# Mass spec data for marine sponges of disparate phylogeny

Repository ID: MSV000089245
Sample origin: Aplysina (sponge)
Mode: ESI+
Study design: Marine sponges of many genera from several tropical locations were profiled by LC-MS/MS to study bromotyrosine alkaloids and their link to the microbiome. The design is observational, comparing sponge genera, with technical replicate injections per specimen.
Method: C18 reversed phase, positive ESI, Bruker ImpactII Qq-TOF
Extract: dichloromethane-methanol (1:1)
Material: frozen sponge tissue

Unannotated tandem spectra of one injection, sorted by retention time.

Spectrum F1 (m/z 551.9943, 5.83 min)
strong (>30%): 136.0542 136.0906 138.0696 517.9650 517.9922 519.9752
medium (5-30%): 122.0745 124.0534 124.0899 140.0851 152.0852 167.0968 179.0609 181.0763 294.8856 500.9596 521.9783 550.0127

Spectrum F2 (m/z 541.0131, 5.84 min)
strong (>30%): 122.0744 505.9797
medium (5-30%): 80.0520 110.0743 123.0774 124.0536 506.9821 538.0074
weak (<5%): 98.0632 157.1127 507.9810 539.0192

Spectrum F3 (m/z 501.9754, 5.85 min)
strong (>30%): 122.0743 124.0901 167.0965 498.9961
medium (5-30%): 80.0517 96.0586 97.0659 98.0631 110.0740 123.0778 141.1167 157.1122 282.8672 292.8880 471.9735 473.9705 499.9991
weak (<5%): 124.0534

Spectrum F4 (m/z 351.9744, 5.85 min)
strong (>30%): 211.9889 213.9869 275.8855 277.8835 279.8816 290.9093 292.9074 294.9055 349.9841
medium (5-30%): 118.0449 133.0685 196.9650 198.9631 212.9919 214.9903 278.8870 291.9131 293.9109

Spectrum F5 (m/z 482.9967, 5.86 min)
strong (>30%): 84.0836 481.0093
medium (5-30%): 100.0791 417.9748 419.9738 421.9720
weak (<5%): 85.0873 102.0578 130.0902 134.0751 420.9773 437.0002

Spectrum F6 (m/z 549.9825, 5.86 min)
strong (>30%): 136.0544 136.0906 138.0701 517.9682 517.9946 519.9791
medium (5-30%): 124.0545 124.0905 151.0653 153.0810 167.0977 179.0611 181.0773 206.0728 294.8871 500.9594 515.9647 516.0009

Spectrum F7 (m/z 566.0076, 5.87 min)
strong (>30%): 152.0861 195.0928 533.9944
medium (5-30%): 96.0477 140.0861 150.0702 153.0884 169.1132 222.1048 278.8910 531.9966 534.9976 535.9927
weak (<5%): 100.0538 111.0587 122.0754 294.8870 532.9993

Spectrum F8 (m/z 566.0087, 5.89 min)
strong (>30%): 152.0850 195.0917 533.9911
medium (5-30%): 96.0471 140.0845 150.0697 153.0880 222.1031 278.8888 531.9930 534.9944 535.9901
weak (<5%): 111.0582 169.1120 196.0941 294.8850 532.9963 536.9918

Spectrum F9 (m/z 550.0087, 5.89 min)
strong (>30%): 136.0900 138.0692 517.9921
medium (5-30%): 110.0738 124.0532 124.0898 136.0533 153.0803 167.0962 179.0602 181.0757 208.0866 294.8851 500.9567 515.9630 515.9977 518.9641 519.9785

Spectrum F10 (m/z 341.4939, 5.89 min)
strong (>30%): 317.9992 318.9979 333.9510 335.9490 337.9470
medium (5-30%): 86.0627 135.0706 240.0074 242.0052 255.0306 271.0503 273.0483 316.9990 318.9265 319.9960 320.9248 336.9524 338.9501

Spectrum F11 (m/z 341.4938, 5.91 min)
strong (>30%): 333.9495 335.9474 337.9457
medium (5-30%): 86.0620 135.0701 240.0055 242.0045 271.0481 273.0465 310.9803 316.9978 317.9976 318.9258 318.9964 319.9948 320.9240 322.9221 336.9494

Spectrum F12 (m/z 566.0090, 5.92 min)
strong (>30%): 152.0845 195.0908 533.9894
medium (5-30%): 96.0467 140.0841 153.0876 222.1024 278.8883 531.9911 534.9924 535.9872
weak (<5%): 111.0579 139.0760 150.0688 169.1113 196.0939 532.9949 536.9907

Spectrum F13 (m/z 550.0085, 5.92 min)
strong (>30%): 136.0894 138.0685 181.0754 517.9880 519.9756
medium (5-30%): 124.0525 124.0891 136.0529 137.0918 153.0798 167.0960 179.0592 206.0709 208.0864 294.8838 515.9960 518.9622 520.9659

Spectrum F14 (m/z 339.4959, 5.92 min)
strong (>30%): 317.9976 333.9493 335.9478 337.9472
medium (5-30%): 86.0618 135.0699 213.9866 240.0067 242.0046 271.0490 273.0473 311.9790 316.9989 318.9256 318.9965 319.0526 320.9233 336.9507

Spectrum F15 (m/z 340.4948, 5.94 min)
strong (>30%): 317.9953 333.9477 335.9458 337.9442
medium (5-30%): 86.0620 135.0696 240.0052 242.0028 271.0470 273.0453 310.9779 316.9973 318.9247 318.9950 319.9933 320.9217 322.9201 336.9491

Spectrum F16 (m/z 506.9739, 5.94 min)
strong (>30%): 122.0730 124.0886 167.0947 506.9763
medium (5-30%): 96.0574 110.0728 112.0772 123.0762 124.0524 168.0975 171.1262 292.8834 294.8824 473.9644 503.9832 504.9789
weak (<5%): 125.0915 170.0582

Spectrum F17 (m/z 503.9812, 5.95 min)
strong (>30%): 122.0729 124.0885 167.0947
medium (5-30%): 80.0512 96.0574 110.0730 123.0762 124.0525 168.0978 473.9626 501.9785 503.9823
weak (<5%): 97.0647 141.1153 170.0580 292.8843 294.8819 471.9663

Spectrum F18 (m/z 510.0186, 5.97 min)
strong (>30%): 171.1246 508.0201 510.0184
medium (5-30%): 86.0975 112.0765 114.1031 122.0721 124.0510 124.0878 128.1191 145.1456 167.0936 214.1308 292.8815 294.8799 296.8778 506.9718 507.9836

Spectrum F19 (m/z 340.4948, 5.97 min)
strong (>30%): 317.9925 318.9910 333.9455 335.9430 337.9415
medium (5-30%): 86.0610 135.0685 199.9655 240.0031 242.0004 271.0448 273.0432 278.8837 316.9949 318.9200 319.9901 320.9196 336.9470

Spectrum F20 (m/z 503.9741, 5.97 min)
strong (>30%): 122.0720
medium (5-30%): 80.0503 96.0564 110.0720 123.0755 124.0877 167.0935 501.9745 503.9733
weak (<5%): 120.0814 171.1249 292.8820 294.8795 473.9600

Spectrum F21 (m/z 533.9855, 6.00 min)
strong (>30%): 122.0719 152.0823 503.9711
medium (5-30%): 80.0501 100.0765 110.0719 195.0882 292.8818 294.8796 451.9840 501.9729 504.9744 531.9864 533.9888
weak (<5%): 124.0876 222.0982 502.9761 505.9684

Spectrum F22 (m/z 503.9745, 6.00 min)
strong (>30%): 122.0718
medium (5-30%): 80.0505 110.0718 123.0749 124.0874 167.0929 501.9709 503.9733
weak (<5%): 96.0562 292.8813 294.8799 473.9603

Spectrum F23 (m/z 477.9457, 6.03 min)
strong (>30%): 123.0560 184.0723 292.8818 294.8798 296.8781
medium (5-30%): 70.0662 96.0448 114.0557 140.0823 157.0619 170.9445 172.9429 295.8836 319.8768 345.8728 347.8705 349.8670 433.9556

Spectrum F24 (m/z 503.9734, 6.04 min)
strong (>30%): 122.0721
medium (5-30%): 80.0502 96.0569 110.0723 123.0754 124.0875 167.0936 501.9744 503.9732
weak (<5%): 171.1243 292.8814 294.8809

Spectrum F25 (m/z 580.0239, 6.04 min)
strong (>30%): 134.0720
medium (5-30%): 92.0502 122.0721 135.0747 166.0983 168.0772 211.0832 513.9737 515.9719 517.9687 545.9998 547.9966 549.9901
weak (<5%): 114.0669 150.0671 177.0783 548.9979 578.0126

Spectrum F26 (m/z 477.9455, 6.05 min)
strong (>30%): 123.0559 292.8812 294.8792 296.8772
medium (5-30%): 70.0660 96.0451 114.0554 140.0824 157.0609 170.9444 184.0719 295.8835 319.8755 345.8717 347.8693 433.9549
weak (<5%): 172.9427 349.8680

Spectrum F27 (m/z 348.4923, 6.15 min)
strong (>30%): 211.9835 275.8781 277.8764 290.9018 292.8996 335.9417
medium (5-30%): 110.0718 134.0604 135.0677 196.9595 213.9822 271.0436 273.0426 297.0230 325.9895 326.9885 333.9440 337.9409

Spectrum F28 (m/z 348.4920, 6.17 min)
strong (>30%): 134.0607 211.9835 213.9827 271.0435 273.0422 275.8779 277.8757 290.9013 292.8991 325.9897 326.9872 333.9434 335.9418 337.9396
medium (5-30%): 135.0679 196.9592 218.1055 297.0230

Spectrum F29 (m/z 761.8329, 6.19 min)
strong (>30%): 325.8849 388.9496 390.9477 392.9457 434.9551 436.9532 759.8310 761.8297
medium (5-30%): 200.9540 202.9524 227.9412 229.9392 244.9680 323.8864 327.8831 391.9515 437.9558 438.9513

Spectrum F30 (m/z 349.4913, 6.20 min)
strong (>30%): 134.0608 211.9836 213.9822 275.8783 277.8761 290.9019 292.8994 325.9896 326.9881 335.9419
medium (5-30%): 135.0681 196.9597 240.0018 271.0448 273.0422 297.0238 333.9433 337.9406

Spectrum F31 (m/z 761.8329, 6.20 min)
strong (>30%): 325.8843 388.9493 390.9471 392.9452 436.9530 759.8320 761.8294
medium (5-30%): 200.9547 202.9525 227.9417 229.9394 280.8628 323.8871 327.8832 391.8956 391.9498 434.9549 438.9514

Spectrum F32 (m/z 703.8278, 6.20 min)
strong (>30%): 200.9545 202.9525 227.9419 229.9399 325.8846 378.9474 701.8260 703.8247
medium (5-30%): 244.9682 246.9654 280.8633 294.8790 323.8867 327.8824 376.9498 380.9456 672.8373 674.8343

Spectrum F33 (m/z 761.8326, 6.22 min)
strong (>30%): 388.9496 390.9472 391.8950 392.9457 436.9531 759.8315 761.8296
medium (5-30%): 227.9417 229.9398 278.8656 280.8630 325.8849 389.8973 391.9510 393.8929 408.9218 434.9552 438.9517

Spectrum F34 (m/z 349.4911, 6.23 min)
strong (>30%): 211.9831 213.9819 271.0447 273.0419 275.8784 277.8761 290.9013 292.8995 325.9892 326.9875 333.9435 335.9416
medium (5-30%): 134.0602 135.0683 218.1051 317.0493 327.9864 337.9399

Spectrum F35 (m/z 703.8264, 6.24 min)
strong (>30%): 200.9544 202.9527 227.9414 229.9398 325.8846 378.9474 701.8267 703.8246
medium (5-30%): 244.9680 246.9660 280.8634 294.8798 323.8865 327.8827 376.9499 380.9463 672.8374 674.8356

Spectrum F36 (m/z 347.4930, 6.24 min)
strong (>30%): 110.0718 134.0598 211.9831 213.9830 218.1051 271.0439 273.0419 275.8788 277.8765 290.9012 317.0483 319.0467 324.9896 325.9895 326.9890 333.9438 335.9410 337.9394

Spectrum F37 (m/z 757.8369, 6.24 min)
strong (>30%): 388.9492 389.8970 390.9478 391.8950 434.9554 436.9532 757.8341
medium (5-30%): 184.0733 200.9548 227.9417 229.9396 278.8660 280.8636 282.9467 323.8867 325.8848 392.9461 406.9231

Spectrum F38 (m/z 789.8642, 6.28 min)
strong (>30%): 462.9853 464.9832 466.9813 787.8619 789.8592
medium (5-30%): 463.9883 465.9861 467.9857
weak (<5%): 102.0557 117.0785 130.0860 786.8646

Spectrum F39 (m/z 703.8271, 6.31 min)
strong (>30%): 376.9496 378.9474 380.9457 701.8260 703.8237
medium (5-30%): 227.9419 229.9398 278.8654 280.8630 282.8615 377.9519 379.9499
weak (<5%): 200.9547 202.9522 361.9210 365.9165 381.9484 674.8339

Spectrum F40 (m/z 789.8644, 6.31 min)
strong (>30%): 462.9864 464.9842 466.9824 787.8639 789.8610
medium (5-30%): 463.9904 465.9884 467.9846
weak (<5%): 102.0560

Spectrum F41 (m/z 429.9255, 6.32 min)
strong (>30%): 427.9257 429.9235
medium (5-30%): 102.0555 117.0785 427.9705

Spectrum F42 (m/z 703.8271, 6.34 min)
strong (>30%): 376.9498 378.9476 380.9459 701.8266 703.8245
medium (5-30%): 227.9413 229.9396 278.8658 280.8632 282.8616 377.9527 379.9505
weak (<5%): 200.9546 202.9531 318.9161 325.8843 365.9165 381.9490

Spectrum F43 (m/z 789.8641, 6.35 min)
strong (>30%): 462.9865 464.9842 466.9825 787.8624 789.8615
medium (5-30%): 463.9906 465.9869 467.9845
weak (<5%): 117.0793 130.0860

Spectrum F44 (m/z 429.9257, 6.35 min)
strong (>30%): 427.9257 429.9236
medium (5-30%): 102.0556 117.0789

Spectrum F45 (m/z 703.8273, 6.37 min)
strong (>30%): 376.9494 378.9472 380.9453 701.8257 703.8241
medium (5-30%): 227.9413 229.9391 278.8658 280.8634 282.8612 377.9521 379.9501
weak (<5%): 200.9546 202.9526 318.9156 361.9211 365.9154 381.9480

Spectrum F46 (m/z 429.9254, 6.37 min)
strong (>30%): 427.9264 429.9236
medium (5-30%): 102.0553 117.0789

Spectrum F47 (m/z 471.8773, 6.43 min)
strong (>30%): 102.0554 471.8753
medium (5-30%): 117.0787 122.0715 294.8790
weak (<5%): 86.0608 112.0399 116.0710 130.0867 263.8617 292.8804 296.8773 342.7789 347.8695 349.8670 428.8819 454.8770 456.8742

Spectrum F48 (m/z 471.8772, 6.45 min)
strong (>30%): 102.0554 122.0714 471.8759
medium (5-30%): 86.0609 112.0398 117.0787 294.8794 296.8771 347.8689 349.8676 456.8749
weak (<5%): 342.7783 428.8806 454.8762

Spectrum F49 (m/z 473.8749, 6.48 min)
strong (>30%): 471.8756 473.8737
medium (5-30%): 102.0555 117.0788 122.0718
weak (<5%): 80.0500 95.0604 103.0588 110.0719 130.0866 263.8601 290.8837 294.8792 335.8823 342.7802 344.7773 456.8758 456.9693

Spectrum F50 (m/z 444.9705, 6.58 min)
strong (>30%): 110.0716 444.9697
medium (5-30%): 111.0746 237.9624 239.9607 442.9716
weak (<5%): 98.0717 127.0977 318.8802

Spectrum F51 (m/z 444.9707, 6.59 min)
strong (>30%): 110.0717 444.9697
medium (5-30%): 111.0746 237.9630 239.9609 442.9717
weak (<5%): 98.0720 127.0983 318.8796

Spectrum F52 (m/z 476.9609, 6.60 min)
strong (>30%): 95.0611 112.0874 138.0667 474.9624 476.9603
medium (5-30%): 110.0720 122.0721 165.0775 292.8808 294.8796 296.8773 458.9503
weak (<5%): 96.0639 113.0901 295.8831 456.9529 460.9475 473.8741

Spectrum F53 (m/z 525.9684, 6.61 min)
strong (>30%): 112.0399 144.0660 187.0721 294.8792
medium (5-30%): 68.0505 111.0556 122.0718 145.0685 155.0458 292.8814 296.8775 319.8763 380.9085 382.9075 384.9068
weak (<5%): 278.8844 347.8699 505.9698

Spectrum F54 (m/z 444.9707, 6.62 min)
strong (>30%): 110.0717
medium (5-30%): 111.0745 237.9628 239.9608 442.9717 444.9698
weak (<5%): 98.0719 127.0983 318.8798

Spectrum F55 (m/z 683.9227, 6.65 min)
strong (>30%): 294.8792 297.0239 299.0218 343.0291 345.0275 683.9216
medium (5-30%): 200.9544 202.9531 218.1057 279.9974 281.9958 296.8773 298.0266 326.0031 328.0007 344.0332 372.0387 681.9229

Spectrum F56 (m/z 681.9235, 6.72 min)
strong (>30%): 218.1056 294.8798 297.0243 299.0221 343.0298 345.0279 681.9224
medium (5-30%): 84.0450 200.9552 202.9537 279.9980 281.9964 292.8814 296.8778 326.0033 328.0022 344.0339 370.0406

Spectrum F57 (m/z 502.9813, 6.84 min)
strong (>30%): 136.0873 470.9853
medium (5-30%): 94.0657 122.0719 124.0874 137.0901 138.0666 167.0934 292.8813 294.8795 296.8777 318.8799 468.9879 471.9888 472.9808
weak (<5%): 110.0716 316.8811 469.9912

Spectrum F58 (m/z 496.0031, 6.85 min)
strong (>30%): 494.0054 496.0030
medium (5-30%): 72.0818 98.0609 114.1036 131.1300 136.0876 157.1091 292.8820 294.8797 296.8782 468.9881
weak (<5%): 94.0662 97.0771 115.0874 184.1205 319.8761 332.8595

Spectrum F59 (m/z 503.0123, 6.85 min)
strong (>30%): 136.0874 470.9862
medium (5-30%): 94.0658 124.0875 137.0905 167.0933 237.9631 292.8821 294.8799 296.8779 468.9885 471.9892 472.9831
weak (<5%): 110.0722 122.0722 138.0670 239.9614 318.8801

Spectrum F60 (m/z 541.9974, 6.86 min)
strong (>30%): 292.8817 294.8796 296.8777
medium (5-30%): 74.0722 116.0463 122.0717 136.0874 152.0824 176.1182 240.9742 242.9722 276.8869 278.8848 280.8819 295.8830 319.8759 371.0424 372.0412

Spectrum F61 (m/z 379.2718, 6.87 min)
strong (>30%): 203.1071 379.2720
medium (5-30%): 204.1110 204.1385 232.1344 235.1320 347.2452

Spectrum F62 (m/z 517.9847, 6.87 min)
strong (>30%): 292.8822 294.8800 296.8784
medium (5-30%): 110.0718 122.0721 124.0879 138.0670 152.0825 167.0935 194.1043 197.1042 240.9730 243.1368 276.8873 278.8844 295.8834
weak (<5%): 242.9723 293.8849

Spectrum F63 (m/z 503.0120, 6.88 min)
strong (>30%): 136.0874
medium (5-30%): 94.0659 122.0720 124.0874 137.0902 167.0932 237.9631 292.8816 294.8799 296.8777 468.9883 470.9859 471.9894 472.9831
weak (<5%): 110.0721 138.0668 239.9610 318.8798

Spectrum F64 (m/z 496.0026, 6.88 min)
strong (>30%): 494.0056 496.0031
medium (5-30%): 72.0817 98.0607 114.1031 131.1298 136.0877 157.1093 292.8823 294.8798 296.8780 468.9883
weak (<5%): 73.0653 87.0801 97.0765 115.0871 319.8746 332.8582

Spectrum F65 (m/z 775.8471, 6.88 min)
strong (>30%): 294.8795 388.9509 390.9487 392.9469 436.9547 773.8503 775.8480
medium (5-30%): 116.0714 245.0934 278.8840 292.8818 296.8776 305.9138 307.9116 391.9515 422.9384 434.9566 438.9531

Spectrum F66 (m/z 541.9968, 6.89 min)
strong (>30%): 292.8813 294.8796 296.8775
medium (5-30%): 74.0720 122.0721 152.0820 219.1238 240.9735 242.9719 276.8874 278.8850 280.8827 295.8828 319.8764 371.0423 372.0407
weak (<5%): 136.0871 526.9829

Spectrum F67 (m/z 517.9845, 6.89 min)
strong (>30%): 292.8819 294.8798 296.8774
medium (5-30%): 110.0720 122.0718 124.0869 152.0823 167.0933 194.1042 197.1033 240.9745 243.1357 276.8867 278.8846 295.8838 319.8752 488.9959
weak (<5%): 388.1852

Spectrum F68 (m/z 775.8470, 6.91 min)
strong (>30%): 294.8793 307.9109 388.9503 390.9484 392.9465 436.9541 773.8495 775.8479
medium (5-30%): 292.8815 296.8774 305.9128 309.9090 332.8589 389.9171 391.9511 422.9384 434.9561 438.9524

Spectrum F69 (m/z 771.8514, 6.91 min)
strong (>30%): 292.8816 294.8795 305.9132 388.9505 390.9485 434.9560 436.9540 771.8516
medium (5-30%): 307.9109 330.8613 332.8594 387.9190 389.9168 389.9533 391.9518 392.9467 420.9408 422.9384

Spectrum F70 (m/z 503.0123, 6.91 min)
strong (>30%): 136.0873
medium (5-30%): 94.0657 122.0718 124.0875 137.0903 167.0935 292.8814 294.8795 296.8774 468.9880 470.9860 472.9832
weak (<5%): 110.0719 237.9636 239.9617 318.8796 469.9914 471.9894

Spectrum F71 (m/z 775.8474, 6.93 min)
strong (>30%): 294.8795 307.9111 388.9506 390.9486 392.9466 436.9539 773.8497 775.8477
medium (5-30%): 292.8816 296.8777 305.9131 309.9092 332.8590 389.9168 391.9516 422.9386 434.9561 438.9522

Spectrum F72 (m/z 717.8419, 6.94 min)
strong (>30%): 294.8796 378.9488 715.8441 717.8424
medium (5-30%): 276.8870 278.8847 280.8827 292.8816 296.8776 352.9691 376.9507 380.9473 405.9597 699.8324
weak (<5%): 240.9739 242.9717 403.9620 697.8341

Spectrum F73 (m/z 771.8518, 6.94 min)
strong (>30%): 292.8816 294.8795 307.9115 388.9505 390.9486 434.9562 436.9539 771.8517
medium (5-30%): 278.8836 305.9133 332.8593 387.9190 389.9164 389.9538 391.9516 392.9469 420.9404 422.9389

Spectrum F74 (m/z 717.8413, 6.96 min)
strong (>30%): 278.8842 294.8792 378.9478 715.8428 717.8409
medium (5-30%): 240.9738 242.9718 276.8864 280.8824 292.8812 296.8773 352.9688 376.9500 380.9460 405.9590 699.8307
weak (<5%): 403.9608 407.9570
